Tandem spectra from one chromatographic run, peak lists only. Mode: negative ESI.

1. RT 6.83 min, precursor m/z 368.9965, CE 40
Ion at 78.958, int. 22
Ion at 136.932, int. 12
Ion at 164.926, int. 34
Ion at 168.989, int. 11
Ion at 174.955, int. 13
Ion at 204.988, int. 11
Ion at 218.054, int. 43
Ion at 232.984, int. 15
Ion at 240.989, int. 13
Ion at 244.983, int. 10
Ion at 252.989, int. 21
Ion at 254.986, int. 11
Ion at 264.990, int. 10
Ion at 278.986, int. 11
Ion at 280.982, int. 10
Ion at 288.987, int. 27
Ion at 290.987, int. 10
Ion at 300.990, int. 19
Ion at 301.121, int. 14
Ion at 308.995, int. 24
Ion at 328.981, int. 100
Ion at 348.987, int. 56

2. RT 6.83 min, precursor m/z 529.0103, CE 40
Ion at 216.987, int. 9
Ion at 217.897, int. 100
Ion at 246.999, int. 9
Ion at 252.992, int. 11
Ion at 276.988, int. 18
Ion at 304.984, int. 18
Ion at 314.983, int. 19
Ion at 324.991, int. 20
Ion at 342.981, int. 15
Ion at 344.994, int. 14
Ion at 352.986, int. 12
Ion at 360.992, int. 8
Ion at 362.987, int. 12
Ion at 364.988, int. 18
Ion at 380.981, int. 10
Ion at 385.009, int. 10
Ion at 388.988, int. 11
Ion at 428.985, int. 14
Ion at 448.999, int. 17
Ion at 468.992, int. 28
Ion at 488.993, int. 19
Ion at 508.990, int. 14

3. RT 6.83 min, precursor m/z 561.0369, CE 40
Ion at 68.994, int. 30
Ion at 78.958, int. 34
Ion at 217.856, int. 34
Ion at 217.894, int. 100
Ion at 224.826, int. 37
Ion at 242.988, int. 29
Ion at 288.990, int. 48
Ion at 308.996, int. 34
Ion at 324.993, int. 41
Ion at 326.987, int. 46
Ion at 350.988, int. 30
Ion at 357.000, int. 45
Ion at 370.994, int. 36
Ion at 376.990, int. 51
Ion at 392.984, int. 33
Ion at 397.004, int. 35
Ion at 400.987, int. 30
Ion at 420.822, int. 28
Ion at 460.999, int. 31
Ion at 480.990, int. 42
Ion at 501.003, int. 40
Ion at 521.011, int. 32

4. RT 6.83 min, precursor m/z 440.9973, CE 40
Ion at 92.994, int. 23
Ion at 116.995, int. 18
Ion at 146.960, int. 41
Ion at 174.955, int. 54
Ion at 220.968, int. 64
Ion at 228.989, int. 23
Ion at 264.989, int. 33
Ion at 266.986, int. 51
Ion at 302.986, int. 22
Ion at 304.914, int. 40
Ion at 312.991, int. 37
Ion at 314.988, int. 61
Ion at 316.984, int. 55
Ion at 320.994, int. 19
Ion at 334.993, int. 20
Ion at 336.989, int. 48
Ion at 340.988, int. 34
Ion at 352.982, int. 75
Ion at 360.996, int. 35
Ion at 380.984, int. 89
Ion at 400.989, int. 84
Ion at 420.987, int. 100

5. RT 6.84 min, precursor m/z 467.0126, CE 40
Ion at 78.958, int. 8
Ion at 140.011, int. 3
Ion at 155.107, int. 5
Ion at 171.102, int. 6
Ion at 196.038, int. 3
Ion at 214.048, int. 3
Ion at 251.201, int. 13
Ion at 252.204, int. 4
Ion at 269.212, int. 100
Ion at 270.215, int. 32

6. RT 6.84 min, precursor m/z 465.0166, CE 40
Ion at 78.958, int. 18
Ion at 127.112, int. 6
Ion at 140.011, int. 6
Ion at 152.995, int. 2
Ion at 196.037, int. 11
Ion at 214.048, int. 4
Ion at 223.206, int. 3
Ion at 251.201, int. 2
Ion at 267.197, int. 100
Ion at 267.225, int. 3
Ion at 268.200, int. 21
Ion at 269.212, int. 16
Ion at 296.267, int. 5

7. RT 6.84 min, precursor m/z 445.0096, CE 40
Ion at 104.952, int. 31
Ion at 112.984, int. 21
Ion at 224.820, int. 18
Ion at 228.989, int. 22
Ion at 240.988, int. 20
Ion at 252.989, int. 30
Ion at 266.986, int. 23
Ion at 276.991, int. 25
Ion at 288.990, int. 34
Ion at 290.987, int. 43
Ion at 314.988, int. 33
Ion at 318.980, int. 21
Ion at 324.991, int. 32
Ion at 336.991, int. 24
Ion at 338.986, int. 27
Ion at 344.991, int. 23
Ion at 356.983, int. 22
Ion at 364.981, int. 83
Ion at 376.982, int. 28
Ion at 384.987, int. 75
Ion at 404.983, int. 78
Ion at 424.990, int. 100

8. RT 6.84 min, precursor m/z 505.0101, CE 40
Ion at 78.958, int. 14
Ion at 164.927, int. 25
Ion at 218.019, int. 100
Ion at 252.989, int. 15
Ion at 253.218, int. 11
Ion at 267.232, int. 14
Ion at 288.989, int. 12
Ion at 290.986, int. 28
Ion at 300.905, int. 13
Ion at 326.987, int. 18
Ion at 336.993, int. 11
Ion at 338.985, int. 12
Ion at 340.981, int. 80
Ion at 350.991, int. 13
Ion at 360.992, int. 32
Ion at 376.980, int. 16
Ion at 380.996, int. 28
Ion at 404.985, int. 26
Ion at 424.990, int. 27
Ion at 444.996, int. 27
Ion at 464.995, int. 16
Ion at 484.997, int. 27

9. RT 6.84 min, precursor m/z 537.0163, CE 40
Ion at 78.958, int. 24
Ion at 112.984, int. 24
Ion at 216.988, int. 14
Ion at 219.110, int. 25
Ion at 219.135, int. 67
Ion at 264.988, int. 15
Ion at 270.215, int. 20
Ion at 271.220, int. 23
Ion at 302.987, int. 31
Ion at 324.988, int. 16
Ion at 352.982, int. 100
Ion at 372.989, int. 55
Ion at 392.995, int. 50
Ion at 410.997, int. 14
Ion at 412.999, int. 31
Ion at 416.984, int. 24
Ion at 436.988, int. 28
Ion at 456.995, int. 19
Ion at 468.267, int. 16
Ion at 476.994, int. 34
Ion at 496.994, int. 34
Ion at 516.996, int. 25

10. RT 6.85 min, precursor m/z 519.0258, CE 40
Ion at 78.958, int. 71
Ion at 134.046, int. 100
Ion at 152.995, int. 24
Ion at 217.931, int. 97
Ion at 248.098, int. 17
Ion at 264.989, int. 19
Ion at 267.232, int. 56
Ion at 314.984, int. 49
Ion at 328.980, int. 14
Ion at 334.992, int. 31
Ion at 350.985, int. 12
Ion at 352.986, int. 14
Ion at 354.997, int. 26
Ion at 375.003, int. 24
Ion at 378.983, int. 15
Ion at 395.013, int. 13
Ion at 398.986, int. 18
Ion at 418.986, int. 16
Ion at 438.987, int. 30
Ion at 458.997, int. 24
Ion at 478.995, int. 16
Ion at 498.997, int. 23

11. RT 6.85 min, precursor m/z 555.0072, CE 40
Ion at 78.958, int. 57
Ion at 152.995, int. 39
Ion at 162.797, int. 24
Ion at 267.233, int. 80
Ion at 286.820, int. 23
Ion at 310.995, int. 25
Ion at 321.984, int. 27
Ion at 340.982, int. 59
Ion at 348.991, int. 25
Ion at 360.991, int. 25
Ion at 368.988, int. 26
Ion at 376.982, int. 40
Ion at 390.980, int. 100
Ion at 410.986, int. 68
Ion at 414.995, int. 24
Ion at 430.990, int. 38
Ion at 450.999, int. 33
Ion at 454.994, int. 39
Ion at 474.995, int. 37
Ion at 494.995, int. 59
Ion at 515.010, int. 26
Ion at 555.011, int. 96

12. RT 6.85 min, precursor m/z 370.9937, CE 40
Ion at 166.923, int. 16
Ion at 178.992, int. 10
Ion at 214.991, int. 11
Ion at 216.989, int. 16
Ion at 221.822, int. 21
Ion at 235.000, int. 9
Ion at 235.927, int. 9
Ion at 240.988, int. 10
Ion at 244.984, int. 10
Ion at 252.989, int. 8
Ion at 262.993, int. 11
Ion at 264.989, int. 21
Ion at 266.986, int. 27
Ion at 283.000, int. 14
Ion at 290.989, int. 30
Ion at 302.986, int. 58
Ion at 304.982, int. 28
Ion at 310.989, int. 16
Ion at 322.993, int. 10
Ion at 330.984, int. 46
Ion at 350.983, int. 69
Ion at 370.988, int. 100

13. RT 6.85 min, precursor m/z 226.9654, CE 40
Ion at 70.997, int. 6
Ion at 86.992, int. 13
Ion at 92.994, int. 15
Ion at 102.987, int. 14
Ion at 114.988, int. 12
Ion at 130.983, int. 81
Ion at 140.995, int. 12
Ion at 142.991, int. 23
Ion at 150.822, int. 5
Ion at 158.978, int. 100
Ion at 160.982, int. 5
Ion at 162.998, int. 18
Ion at 166.993, int. 6
Ion at 178.992, int. 22
Ion at 183.139, int. 5
Ion at 186.998, int. 10
Ion at 206.986, int. 22
Ion at 220.138, int. 10
Ion at 220.164, int. 22

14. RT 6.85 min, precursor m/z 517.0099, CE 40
Ion at 78.958, int. 43
Ion at 218.102, int. 43
Ion at 240.989, int. 32
Ion at 264.989, int. 54
Ion at 284.995, int. 36
Ion at 290.987, int. 44
Ion at 302.986, int. 69
Ion at 312.991, int. 39
Ion at 328.983, int. 42
Ion at 338.986, int. 33
Ion at 340.983, int. 51
Ion at 352.986, int. 100
Ion at 372.990, int. 76
Ion at 388.990, int. 53
Ion at 390.985, int. 57
Ion at 392.995, int. 55
Ion at 408.994, int. 31
Ion at 417.652, int. 31
Ion at 436.992, int. 51
Ion at 456.994, int. 48
Ion at 476.993, int. 90
Ion at 497.003, int. 91

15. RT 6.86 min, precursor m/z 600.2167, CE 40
Ion at 71.969, int. 3
Ion at 78.958, int. 19
Ion at 93.090, int. 3
Ion at 110.975, int. 8
Ion at 112.985, int. 14
Ion at 122.001, int. 3
Ion at 127.111, int. 5
Ion at 139.920, int. 3
Ion at 140.011, int. 4
Ion at 152.995, int. 4
Ion at 196.037, int. 17
Ion at 218.136, int. 32
Ion at 267.196, int. 100
Ion at 296.271, int. 4
Ion at 309.226, int. 3
Ion at 376.981, int. 6
Ion at 396.992, int. 5
Ion at 416.995, int. 6
Ion at 437.004, int. 5
Ion at 464.241, int. 82
Ion at 465.246, int. 6
Ion at 532.231, int. 7

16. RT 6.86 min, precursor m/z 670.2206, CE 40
Ion at 61.933, int. 3
Ion at 78.958, int. 10
Ion at 112.984, int. 21
Ion at 140.011, int. 4
Ion at 152.995, int. 4
Ion at 155.107, int. 6
Ion at 187.849, int. 4
Ion at 202.249, int. 3
Ion at 218.160, int. 15
Ion at 218.187, int. 23
Ion at 222.913, int. 4
Ion at 251.201, int. 15
Ion at 269.212, int. 100
Ion at 466.257, int. 67
Ion at 466.328, int. 6
Ion at 487.236, int. 4
Ion at 534.247, int. 17
Ion at 639.693, int. 4

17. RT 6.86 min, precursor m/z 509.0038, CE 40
Ion at 146.961, int. 31
Ion at 174.955, int. 44
Ion at 216.990, int. 18
Ion at 252.990, int. 17
Ion at 300.989, int. 20
Ion at 302.984, int. 20
Ion at 304.914, int. 35
Ion at 312.989, int. 24
Ion at 314.988, int. 28
Ion at 364.986, int. 17
Ion at 368.993, int. 18
Ion at 388.986, int. 37
Ion at 400.987, int. 21
Ion at 402.983, int. 18
Ion at 404.976, int. 24
Ion at 408.992, int. 29
Ion at 420.991, int. 18
Ion at 428.992, int. 30
Ion at 448.998, int. 49
Ion at 468.993, int. 43
Ion at 488.993, int. 36
Ion at 509.006, int. 100

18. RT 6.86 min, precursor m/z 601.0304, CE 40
Ion at 78.958, int. 25
Ion at 112.985, int. 16
Ion at 218.145, int. 100
Ion at 218.172, int. 21
Ion at 267.197, int. 90
Ion at 268.199, int. 37
Ion at 269.211, int. 35
Ion at 326.986, int. 39
Ion at 376.981, int. 65
Ion at 390.978, int. 18
Ion at 396.990, int. 40
Ion at 416.996, int. 34
Ion at 437.002, int. 26
Ion at 457.007, int. 21
Ion at 460.997, int. 14
Ion at 464.242, int. 38
Ion at 465.242, int. 52
Ion at 466.257, int. 28
Ion at 520.998, int. 14
Ion at 561.000, int. 21
Ion at 581.016, int. 21
Ion at 601.023, int. 18

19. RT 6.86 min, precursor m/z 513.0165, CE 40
Ion at 78.958, int. 26
Ion at 92.995, int. 3
Ion at 96.968, int. 3
Ion at 104.953, int. 5
Ion at 112.984, int. 4
Ion at 152.995, int. 42
Ion at 218.114, int. 4
Ion at 218.153, int. 9
Ion at 267.233, int. 100
Ion at 268.236, int. 24
Ion at 290.986, int. 4
Ion at 300.991, int. 4
Ion at 308.995, int. 4
Ion at 315.255, int. 7
Ion at 318.981, int. 4
Ion at 364.983, int. 4
Ion at 376.984, int. 4
Ion at 412.993, int. 5
Ion at 432.994, int. 5
Ion at 452.992, int. 8
Ion at 472.996, int. 9
Ion at 493.005, int. 10

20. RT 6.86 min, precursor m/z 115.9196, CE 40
Ion at 99.925, int. 43
Ion at 100.925, int. 1
Ion at 115.920, int. 100

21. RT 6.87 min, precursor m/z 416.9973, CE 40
Ion at 216.990, int. 11
Ion at 218.889, int. 30
Ion at 218.915, int. 14
Ion at 228.989, int. 14
Ion at 240.989, int. 15
Ion at 248.996, int. 10
Ion at 252.991, int. 18
Ion at 266.987, int. 10
Ion at 272.996, int. 10
Ion at 288.990, int. 21
Ion at 290.986, int. 48
Ion at 293.001, int. 8
Ion at 306.981, int. 11
Ion at 308.997, int. 9
Ion at 316.988, int. 13
Ion at 326.988, int. 12
Ion at 328.987, int. 21
Ion at 336.988, int. 32
Ion at 356.981, int. 50
Ion at 376.982, int. 72
Ion at 396.988, int. 58
Ion at 416.993, int. 100

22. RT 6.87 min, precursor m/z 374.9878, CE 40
Ion at 68.994, int. 9
Ion at 102.956, int. 66
Ion at 112.984, int. 14
Ion at 154.992, int. 10
Ion at 220.983, int. 10
Ion at 228.988, int. 10
Ion at 238.931, int. 12
Ion at 240.990, int. 18
Ion at 242.986, int. 7
Ion at 246.999, int. 9
Ion at 264.989, int. 10
Ion at 266.987, int. 12
Ion at 268.986, int. 12
Ion at 274.994, int. 10
Ion at 278.986, int. 7
Ion at 294.998, int. 13
Ion at 306.982, int. 17
Ion at 314.984, int. 59
Ion at 326.986, int. 15
Ion at 334.988, int. 37
Ion at 354.979, int. 65
Ion at 374.985, int. 100

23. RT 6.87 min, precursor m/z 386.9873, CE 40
Ion at 92.995, int. 7
Ion at 112.984, int. 11
Ion at 116.995, int. 7
Ion at 136.893, int. 6
Ion at 220.248, int. 24
Ion at 222.999, int. 9
Ion at 240.988, int. 8
Ion at 252.989, int. 7
Ion at 259.000, int. 6
Ion at 276.988, int. 9
Ion at 278.988, int. 12
Ion at 290.988, int. 17
Ion at 298.993, int. 7
Ion at 300.992, int. 6
Ion at 307.002, int. 11
Ion at 316.986, int. 12
Ion at 318.984, int. 14
Ion at 326.984, int. 40
Ion at 338.987, int. 8
Ion at 346.991, int. 37
Ion at 366.979, int. 66
Ion at 386.986, int. 100

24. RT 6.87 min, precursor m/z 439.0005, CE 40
Ion at 218.746, int. 70
Ion at 228.989, int. 16
Ion at 241.180, int. 24
Ion at 250.991, int. 15
Ion at 252.988, int. 16
Ion at 264.990, int. 16
Ion at 288.989, int. 22
Ion at 290.986, int. 25
Ion at 292.982, int. 20
Ion at 298.994, int. 16
Ion at 302.987, int. 49
Ion at 312.991, int. 17
Ion at 314.987, int. 26
Ion at 328.981, int. 16
Ion at 330.983, int. 38
Ion at 338.985, int. 64
Ion at 350.987, int. 34
Ion at 352.986, int. 24
Ion at 358.988, int. 76
Ion at 378.979, int. 94
Ion at 398.989, int. 100
Ion at 418.990, int. 86

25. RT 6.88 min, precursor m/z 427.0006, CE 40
Ion at 80.964, int. 19
Ion at 112.985, int. 34
Ion at 154.973, int. 16
Ion at 218.084, int. 100
Ion at 222.960, int. 26
Ion at 252.991, int. 25
Ion at 270.999, int. 13
Ion at 290.984, int. 39
Ion at 298.993, int. 13
Ion at 302.984, int. 14
Ion at 306.998, int. 15
Ion at 318.982, int. 30
Ion at 320.994, int. 13
Ion at 326.986, int. 55
Ion at 338.987, int. 26
Ion at 340.984, int. 28
Ion at 342.982, int. 18
Ion at 346.993, int. 47
Ion at 358.995, int. 21
Ion at 366.983, int. 45
Ion at 386.989, int. 62
Ion at 406.987, int. 60

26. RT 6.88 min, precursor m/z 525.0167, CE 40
Ion at 78.958, int. 68
Ion at 140.010, int. 26
Ion at 152.995, int. 36
Ion at 157.826, int. 26
Ion at 264.990, int. 35
Ion at 269.212, int. 100
Ion at 300.992, int. 35
Ion at 314.986, int. 24
Ion at 326.989, int. 45
Ion at 336.997, int. 31
Ion at 338.986, int. 38
Ion at 340.989, int. 31
Ion at 354.986, int. 28
Ion at 356.997, int. 31
Ion at 360.997, int. 36
Ion at 395.984, int. 28
Ion at 425.010, int. 25
Ion at 444.993, int. 73
Ion at 464.989, int. 81
Ion at 467.259, int. 39
Ion at 485.006, int. 79
Ion at 505.008, int. 69

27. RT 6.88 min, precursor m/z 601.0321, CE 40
Ion at 78.958, int. 46
Ion at 90.932, int. 25
Ion at 112.985, int. 33
Ion at 196.038, int. 27
Ion at 219.169, int. 57
Ion at 219.196, int. 54
Ion at 267.197, int. 100
Ion at 268.200, int. 62
Ion at 269.213, int. 66
Ion at 288.990, int. 20
Ion at 326.988, int. 42
Ion at 376.980, int. 75
Ion at 396.992, int. 50
Ion at 416.995, int. 51
Ion at 432.996, int. 18
Ion at 437.004, int. 37
Ion at 457.012, int. 23
Ion at 464.243, int. 48
Ion at 465.249, int. 59
Ion at 466.258, int. 22
Ion at 481.003, int. 18
Ion at 581.020, int. 20

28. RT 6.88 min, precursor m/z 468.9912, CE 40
Ion at 68.994, int. 15
Ion at 78.958, int. 22
Ion at 112.984, int. 22
Ion at 218.215, int. 62
Ion at 218.241, int. 17
Ion at 253.206, int. 15
Ion at 264.988, int. 36
Ion at 269.212, int. 52
Ion at 270.215, int. 61
Ion at 271.219, int. 100
Ion at 284.997, int. 22
Ion at 302.987, int. 24
Ion at 305.002, int. 16
Ion at 314.987, int. 15
Ion at 320.996, int. 14
Ion at 342.982, int. 17
Ion at 368.982, int. 17
Ion at 388.994, int. 26
Ion at 408.987, int. 38
Ion at 428.985, int. 37
Ion at 448.990, int. 48
Ion at 468.989, int. 79

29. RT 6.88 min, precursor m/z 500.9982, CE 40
Ion at 78.958, int. 18
Ion at 92.995, int. 18
Ion at 219.117, int. 100
Ion at 288.989, int. 17
Ion at 290.986, int. 36
Ion at 296.996, int. 30
Ion at 316.999, int. 22
Ion at 326.988, int. 17
Ion at 337.006, int. 23
Ion at 340.983, int. 17
Ion at 350.988, int. 17
Ion at 352.983, int. 16
Ion at 356.973, int. 22
Ion at 374.987, int. 16
Ion at 376.979, int. 20
Ion at 392.979, int. 16
Ion at 400.984, int. 31
Ion at 420.989, int. 37
Ion at 440.988, int. 45
Ion at 460.995, int. 44
Ion at 480.997, int. 39
Ion at 500.996, int. 91

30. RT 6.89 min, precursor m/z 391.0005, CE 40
Ion at 92.995, int. 16
Ion at 175.014, int. 79
Ion at 216.989, int. 14
Ion at 218.986, int. 14
Ion at 221.154, int. 16
Ion at 248.104, int. 76
Ion at 252.988, int. 19
Ion at 262.993, int. 16
Ion at 264.990, int. 33
Ion at 266.986, int. 37
Ion at 280.984, int. 17
Ion at 286.992, int. 20
Ion at 300.986, int. 15
Ion at 302.985, int. 84
Ion at 304.980, int. 43
Ion at 305.175, int. 35
Ion at 322.993, int. 18
Ion at 330.978, int. 87
Ion at 350.985, int. 100
Ion at 370.990, int. 95
Ion at 372.228, int. 48
Ion at 373.231, int. 16

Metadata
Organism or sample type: Edwardsiella tarda
Instrument: Agilent 6470A
This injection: treatment: exogenous L-arginine; medium: M9 minimal medium; material: Bacterial cells; strain: ATCC 15947; time: 5 h; sample source: Wild-type
Project: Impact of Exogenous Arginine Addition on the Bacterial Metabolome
